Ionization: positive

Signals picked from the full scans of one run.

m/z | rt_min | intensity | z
565.553 | 16.90 | 4.0e1 | -
630.593 | 16.90 | 3.7e1 | -
522.509 | 16.90 | 3.6e1 | -
628.584 | 16.90 | 3.3e1 | -
569.585 | 16.90 | 2.6e1 | -
639.664 | 16.90 | 2.4e1 | -
750.724 | 16.90 | 2.5e1 | -
685.652 | 16.90 | 2.0e1 | -
763.516 | 16.90 | 2.0e1 | -
511.499 | 16.90 | 2.0e1 | -
507.467 | 16.90 | 1.7e1 | -
124.087 | 16.90 | 1.5e1 | -
637.654 | 16.91 | 3.5e1 | -
553.552 | 16.91 | 2.9e1 | -
498.509 | 16.91 | 2.6e1 | -
525.527 | 16.91 | 1.9e1 | -
495.481 | 16.91 | 1.7e1 | -
549.517 | 16.92 | 3.4e1 | -
587.530 | 16.92 | 3.4e1 | -
510.497 | 16.92 | 3.3e1 | -
573.503 | 16.92 | 3.2e1 | -
600.554 | 16.92 | 3.2e1 | -
548.525 | 16.92 | 3.1e1 | -
313.248 | 16.92 | 2.9e1 | -
537.526 | 16.92 | 2.7e1 | -
584.616 | 16.92 | 2.4e1 | -
542.581 | 16.92 | 1.9e1 | -
480.451 | 16.92 | 1.9e1 | -
473.359 | 16.92 | 1.9e1 | -
726.698 | 16.92 | 1.6e1 | -
740.715 | 16.92 | 1.6e1 | -
609.618 | 16.93 | 4.5e1 | -
627.559 | 16.93 | 2.4e1 | -
611.634 | 16.93 | 2.0e1 | -
760.742 | 16.93 | 1.9e1 | -
518.455 | 16.93 | 1.8e1 | -
265.971 | 16.93 | 1.5e1 | -
743.721 | 16.93 | 1.0e1 | -
607.590 | 16.94 | 4.8e1 | -
645.613 | 16.94 | 4.2e1 | -
657.617 | 16.94 | 3.2e1 | -
443.342 | 16.94 | 2.9e1 | -
764.545 | 16.94 | 2.1e1 | -
494.464 | 16.94 | 1.9e1 | -
647.619 | 16.95 | 4.3e1 | -
617.588 | 16.95 | 3.9e1 | -
667.612 | 16.95 | 2.6e1 | -
735.704 | 16.95 | 2.3e1 | -
129.992 | 16.95 | 2.3e1 | -
261.140 | 16.95 | 2.2e1 | -
519.469 | 16.95 | 1.9e1 | -
655.577 | 16.95 | 1.6e1 | -
183.200 | 16.95 | 1.0e1 | -
654.615 | 16.95 | 3.2e1 | -
561.518 | 16.95 | 3.1e1 | -
707.686 | 16.95 | 2.8e1 | -
508.488 | 16.95 | 2.7e1 | -
304.978 | 16.95 | 9.1e0 | -
623.630 | 16.96 | 4.5e1 | -
672.636 | 16.96 | 4.3e1 | -
630.611 | 16.96 | 4.2e1 | -
520.483 | 16.96 | 3.0e1 | -
669.614 | 16.96 | 2.0e1 | -
536.516 | 16.97 | 3.9e1 | -
663.661 | 16.97 | 3.7e1 | -
642.590 | 16.97 | 3.3e1 | -
539.534 | 16.97 | 3.1e1 | -
547.503 | 16.97 | 2.7e1 | -
507.474 | 16.97 | 1.7e1 | -
528.544 | 16.97 | 1.6e1 | -
478.447 | 16.97 | 1.3e1 | -
357.266 | 16.98 | 3.9e1 | -
656.618 | 16.98 | 3.3e1 | -
487.368 | 16.98 | 2.6e1 | -
112.091 | 16.98 | 2.1e1 | -
719.735 | 16.98 | 1.7e1 | -
541.568 | 16.98 | 1.7e1 | -
521.494 | 16.98 | 1.6e1 | -
708.525 | 16.99 | 3.4e1 | -
663.463 | 16.99 | 3.1e1 | -
149.031 | 16.99 | 2.5e1 | -
626.569 | 16.99 | 1.9e1 | -
422.331 | 16.99 | 1.7e1 | -
570.455 | 16.99 | 1.6e1 | -
494.474 | 16.99 | 1.6e1 | -
577.386 | 16.99 | 1.4e1 | -
617.578 | 17.00 | 4.0e1 | -
605.583 | 17.01 | 4.2e1 | -
505.453 | 17.01 | 1.9e1 | -
678.692 | 17.01 | 4.8e1 | -
303.315 | 17.01 | 2.7e1 | -
175.156 | 17.01 | 2.3e1 | -
672.654 | 17.02 | 5.2e1 | 1
603.572 | 17.02 | 4.2e1 | -
586.534 | 17.02 | 3.7e1 | -
193.164 | 17.02 | 2.8e1 | -
960.590 | 17.03 | 5.0e1 | -
526.538 | 17.03 | 4.1e1 | -
480.461 | 17.03 | 1.2e1 | -
357.272 | 17.04 | 4.8e1 | -
645.618 | 17.04 | 4.6e1 | -
577.549 | 17.04 | 4.3e1 | -
689.669 | 17.04 | 3.2e1 | -
102.129 | 17.04 | 3.1e1 | -
619.436 | 17.04 | 2.7e1 | -
744.720 | 17.04 | 2.5e1 | -
545.491 | 17.04 | 2.3e1 | -
494.480 | 17.04 | 2.2e1 | -
265.973 | 17.04 | 2.1e1 | -
542.446 | 17.04 | 1.9e1 | -
331.210 | 17.04 | 1.9e1 | -
386.309 | 17.04 | 1.2e1 | -
656.607 | 17.05 | 4.8e1 | -
536.526 | 17.05 | 4.6e1 | -
549.522 | 17.05 | 4.4e1 | -
510.513 | 17.05 | 3.4e1 | -
762.746 | 17.05 | 2.3e1 | -
691.488 | 17.05 | 1.2e1 | -
644.614 | 17.06 | 5.1e1 | -
548.519 | 17.06 | 5.0e1 | -
616.594 | 17.06 | 4.7e1 | -
694.697 | 17.06 | 4.7e1 | -
631.607 | 17.06 | 4.6e1 | -
575.532 | 17.06 | 3.9e1 | -
687.650 | 17.06 | 3.9e1 | -
587.541 | 17.06 | 3.5e1 | -
570.599 | 17.06 | 3.0e1 | -
533.487 | 17.06 | 3.0e1 | -
597.611 | 17.06 | 3.0e1 | -
506.473 | 17.06 | 2.8e1 | -
639.670 | 17.06 | 2.8e1 | -
518.475 | 17.06 | 2.0e1 | -
511.505 | 17.06 | 1.8e1 | -
595.594 | 17.06 | 4.7e1 | -
706.709 | 17.06 | 4.4e1 | -
702.694 | 17.06 | 3.8e1 | -
567.580 | 17.06 | 3.7e1 | -
629.574 | 17.06 | 3.7e1 | -
393.308 | 17.06 | 2.2e1 | -
598.643 | 17.06 | 2.0e1 | -
111.021 | 17.06 | 1.9e1 | -
682.642 | 17.07 | 4.7e1 | -
642.593 | 17.07 | 4.5e1 | -
567.570 | 17.07 | 4.4e1 | -
146.986 | 17.07 | 3.8e1 | -
487.378 | 17.07 | 3.4e1 | -
102.094 | 17.07 | 2.6e1 | -
577.403 | 17.07 | 1.8e1 | -
411.354 | 17.07 | 1.6e1 | -
524.525 | 17.08 | 4.5e1 | -
722.683 | 17.08 | 4.2e1 | -
560.524 | 17.08 | 3.9e1 | -
217.111 | 17.08 | 3.3e1 | -
569.584 | 17.08 | 3.2e1 | -
371.283 | 17.08 | 2.4e1 | -
495.470 | 17.08 | 1.5e1 | -
638.658 | 17.09 | 5.2e1 | -
589.558 | 17.09 | 4.6e1 | -
704.685 | 17.09 | 4.1e1 | -
401.298 | 17.09 | 4.0e1 | -
563.535 | 17.09 | 3.6e1 | -
522.512 | 17.09 | 3.6e1 | -
583.602 | 17.09 | 3.2e1 | -
313.247 | 17.09 | 3.0e1 | -
555.564 | 17.09 | 2.8e1 | -
520.497 | 17.09 | 2.4e1 | -
933.542 | 17.09 | 1.9e1 | 1
764.757 | 17.09 | 1.6e1 | -
627.696 | 17.09 | 1.6e1 | -
491.431 | 17.09 | 1.6e1 | -
522.503 | 17.10 | 4.3e1 | -
696.651 | 17.10 | 4.2e1 | -
497.481 | 17.10 | 2.8e1 | -
577.558 | 17.11 | 4.8e1 | -
524.516 | 17.11 | 4.2e1 | -
551.537 | 17.11 | 3.9e1 | -
710.695 | 17.11 | 3.3e1 | -
112.091 | 17.11 | 2.3e1 | -
533.363 | 17.11 | 2.3e1 | -
438.391 | 17.11 | 2.0e1 | -
477.427 | 17.11 | 1.3e1 | -
559.497 | 17.12 | 3.8e1 | -
570.486 | 17.12 | 3.4e1 | -
705.555 | 17.12 | 3.3e1 | -
790.625 | 17.12 | 2.1e1 | -
368.393 | 17.12 | 2.0e1 | -
591.557 | 17.12 | 4.8e1 | -
615.559 | 17.12 | 4.5e1 | -
720.724 | 17.12 | 4.2e1 | -
659.635 | 17.12 | 4.2e1 | -
587.530 | 17.12 | 3.8e1 | -
641.577 | 17.12 | 3.8e1 | -
716.710 | 17.12 | 3.5e1 | -
657.603 | 17.12 | 3.5e1 | -
512.531 | 17.12 | 2.8e1 | -
724.689 | 17.12 | 2.7e1 | -
401.293 | 17.13 | 4.2e1 | -
561.519 | 17.13 | 4.1e1 | -
572.513 | 17.13 | 3.3e1 | -
265.969 | 17.13 | 2.6e1 | -
473.362 | 17.13 | 2.3e1 | -
484.498 | 17.13 | 2.1e1 | -
457.348 | 17.13 | 1.6e1 | -
565.542 | 17.14 | 4.9e1 | -
553.551 | 17.14 | 4.8e1 | -
534.506 | 17.14 | 4.5e1 | -
573.512 | 17.14 | 3.6e1 | -
532.489 | 17.14 | 3.4e1 | -
707.502 | 17.14 | 3.3e1 | -
529.441 | 17.14 | 3.0e1 | -
639.568 | 17.14 | 2.9e1 | -
544.477 | 17.14 | 2.5e1 | -
691.703 | 17.14 | 2.4e1 | -
703.688 | 17.14 | 2.0e1 | -
485.392 | 17.14 | 1.6e1 | -
577.408 | 17.14 | 1.6e1 | -
677.667 | 17.15 | 4.3e1 | -
445.315 | 17.15 | 3.4e1 | -
728.695 | 17.15 | 3.4e1 | -
575.539 | 17.15 | 3.3e1 | -
744.733 | 17.15 | 3.0e1 | -
385.306 | 17.15 | 2.7e1 | -
358.277 | 17.15 | 1.1e1 | -
601.546 | 17.16 | 4.9e1 | -
441.313 | 17.16 | 4.7e1 | -
736.554 | 17.16 | 4.3e1 | -
385.300 | 17.16 | 4.0e1 | -
683.639 | 17.16 | 3.8e1 | -
698.656 | 17.16 | 3.7e1 | -
627.574 | 17.16 | 3.2e1 | -
546.513 | 17.17 | 4.1e1 | -
714.686 | 17.17 | 3.8e1 | -
707.511 | 17.17 | 2.9e1 | -
703.569 | 17.17 | 2.5e1 | -
331.217 | 17.17 | 2.3e1 | -
774.556 | 17.17 | 1.8e1 | -
226.962 | 17.17 | 1.8e1 | -
459.330 | 17.17 | 1.5e1 | -
419.327 | 17.17 | 4.8e1 | -
696.664 | 17.17 | 4.1e1 | -
585.516 | 17.17 | 3.5e1 | -
519.466 | 17.17 | 2.6e1 | -
705.530 | 17.17 | 2.5e1 | -
804.585 | 17.17 | 1.7e1 | -
124.091 | 17.17 | 1.6e1 | -
960.590 | 17.17 | 1.5e1 | -
485.381 | 17.17 | 1.3e1 | -
631.595 | 17.18 | 5.2e1 | -
629.574 | 17.18 | 4.9e1 | -
548.522 | 17.18 | 4.7e1 | -
522.507 | 17.18 | 4.3e1 | -
583.611 | 17.18 | 3.7e1 | -
726.675 | 17.18 | 2.9e1 | -
498.508 | 17.18 | 2.8e1 | -
844.643 | 17.18 | 2.8e1 | -
547.509 | 17.18 | 2.7e1 | -
584.621 | 17.18 | 2.0e1 | -
776.745 | 17.18 | 1.5e1 | -
682.649 | 17.19 | 4.8e1 | -
339.348 | 17.19 | 4.7e1 | -
546.501 | 17.19 | 3.9e1 | -
473.359 | 17.19 | 2.2e1 | -
733.720 | 17.19 | 2.0e1 | -
846.643 | 17.19 | 1.3e1 | -
613.552 | 17.20 | 3.5e1 | -
391.291 | 17.20 | 3.1e1 | -
380.341 | 17.20 | 1.7e1 | -
443.337 | 17.21 | 4.2e1 | -
671.624 | 17.21 | 4.1e1 | -
541.564 | 17.21 | 2.6e1 | -
366.329 | 17.21 | 1.7e1 | -
215.128 | 17.21 | 1.6e1 | -
250.186 | 17.21 | 1.6e1 | -
327.252 | 17.21 | 1.6e1 | -
561.520 | 17.22 | 3.9e1 | -
627.561 | 17.22 | 3.2e1 | -
715.678 | 17.22 | 2.8e1 | -
556.584 | 17.22 | 2.8e1 | -
685.202 | 17.22 | 2.1e1 | -
420.331 | 17.22 | 1.8e1 | -
392.301 | 17.22 | 1.2e1 | -
654.618 | 17.23 | 4.8e1 | -
718.701 | 17.23 | 4.5e1 | -
399.321 | 17.23 | 4.4e1 | -
519.476 | 17.23 | 2.5e1 | -
505.446 | 17.23 | 2.3e1 | -
526.439 | 17.23 | 2.3e1 | -
702.677 | 17.23 | 5.2e1 | -
642.592 | 17.23 | 4.3e1 | -
600.552 | 17.23 | 4.3e1 | -
441.306 | 17.23 | 3.9e1 | -
520.490 | 17.23 | 3.3e1 | -
584.515 | 17.23 | 3.1e1 | -
129.992 | 17.23 | 2.4e1 | -
393.307 | 17.23 | 1.8e1 | -
631.601 | 17.24 | 5.0e1 | -
536.525 | 17.24 | 4.7e1 | -
487.375 | 17.24 | 4.7e1 | -
553.561 | 17.24 | 4.5e1 | -
673.628 | 17.24 | 4.4e1 | -
586.536 | 17.24 | 4.2e1 | -
710.687 | 17.24 | 3.7e1 | -
559.495 | 17.24 | 2.6e1 | -
698.236 | 17.24 | 2.1e1 | -
530.462 | 17.24 | 2.1e1 | -
750.723 | 17.24 | 2.0e1 | -
699.228 | 17.24 | 1.8e1 | -
492.464 | 17.24 | 1.7e1 | -
659.625 | 17.25 | 5.0e1 | -
700.664 | 17.25 | 4.4e1 | -
555.569 | 17.25 | 2.3e1 | -
665.473 | 17.25 | 2.0e1 | -
226.958 | 17.25 | 1.5e1 | -
158.968 | 17.25 | 1.4e1 | -
649.470 | 17.25 | 1.3e1 | -
749.540 | 17.25 | 1.2e1 | -
574.533 | 17.26 | 5.0e1 | -
522.498 | 17.26 | 4.2e1 | -
670.617 | 17.26 | 4.1e1 | -
537.519 | 17.26 | 4.1e1 | -
665.697 | 17.26 | 3.3e1 | -
421.340 | 17.26 | 3.2e1 | -
472.499 | 17.26 | 1.0e1 | -
640.617 | 17.27 | 5.1e1 | -
628.580 | 17.27 | 4.6e1 | -
587.535 | 17.27 | 3.9e1 | -
719.567 | 17.27 | 3.6e1 | -
547.494 | 17.27 | 3.5e1 | -
725.673 | 17.27 | 3.0e1 | -
481.461 | 17.27 | 1.6e1 | -
615.553 | 17.28 | 5.2e1 | -
522.509 | 17.28 | 4.4e1 | -
443.344 | 17.28 | 3.9e1 | -
611.637 | 17.28 | 3.8e1 | -
683.634 | 17.28 | 3.7e1 | -
265.973 | 17.28 | 2.9e1 | -
507.474 | 17.28 | 2.4e1 | -
491.438 | 17.28 | 1.6e1 | -
657.614 | 17.28 | 5.2e1 | -
577.556 | 17.28 | 5.1e1 | -
573.510 | 17.28 | 3.8e1 | -
738.711 | 17.28 | 3.7e1 | -
419.322 | 17.28 | 3.5e1 | -
496.477 | 17.28 | 3.0e1 | -
575.413 | 17.28 | 2.4e1 | -
504.453 | 17.28 | 1.8e1 | -
136.025 | 17.28 | 1.2e1 | -
675.665 | 17.29 | 4.7e1 | -
559.505 | 17.29 | 4.3e1 | -
600.559 | 17.29 | 3.9e1 | -
399.312 | 17.29 | 3.7e1 | -
687.652 | 17.29 | 3.6e1 | -
525.517 | 17.29 | 3.6e1 | -
521.487 | 17.29 | 2.9e1 | -
762.741 | 17.29 | 2.2e1 | -
694.705 | 17.30 | 4.9e1 | -
534.507 | 17.30 | 4.8e1 | -
563.525 | 17.30 | 4.2e1 | -
487.368 | 17.30 | 3.2e1 | -
775.549 | 17.30 | 1.6e1 | -
514.545 | 17.30 | 1.5e1 | -
567.564 | 17.31 | 4.9e1 | -
629.583 | 17.31 | 4.4e1 | -
673.637 | 17.31 | 4.3e1 | -
752.542 | 17.31 | 4.0e1 | -
708.695 | 17.31 | 3.9e1 | -
726.677 | 17.31 | 3.7e1 | -
112.091 | 17.31 | 2.9e1 | -
685.639 | 17.32 | 4.2e1 | -
643.593 | 17.32 | 4.1e1 | -
734.702 | 17.32 | 3.9e1 | -
627.574 | 17.32 | 3.8e1 | -
273.177 | 17.32 | 3.2e1 | -
705.735 | 17.32 | 2.2e1 | -
780.708 | 17.32 | 1.2e1 | -
694.519 | 17.33 | 5.1e1 | -
601.550 | 17.33 | 3.9e1 | -
691.516 | 17.33 | 3.6e1 | -
443.332 | 17.33 | 3.4e1 | -
585.528 | 17.33 | 3.4e1 | -
699.633 | 17.33 | 3.1e1 | -
545.479 | 17.33 | 3.0e1 | -
570.595 | 17.33 | 3.0e1 | 1
421.345 | 17.33 | 2.3e1 | -
366.327 | 17.33 | 1.6e1 | -
414.285 | 17.33 | 1.5e1 | -
684.640 | 17.34 | 4.0e1 | -
713.655 | 17.34 | 2.2e1 | -
686.639 | 17.34 | 4.9e1 | -
586.527 | 17.34 | 4.7e1 | -
567.575 | 17.34 | 4.3e1 | -
668.618 | 17.34 | 3.7e1 | -
731.689 | 17.34 | 3.6e1 | -
533.477 | 17.34 | 3.2e1 | -
528.429 | 17.34 | 2.9e1 | -
686.450 | 17.34 | 2.5e1 | -
226.960 | 17.34 | 1.9e1 | -
158.972 | 17.34 | 1.7e1 | -
663.656 | 17.35 | 5.1e1 | -
528.554 | 17.35 | 2.2e1 | -
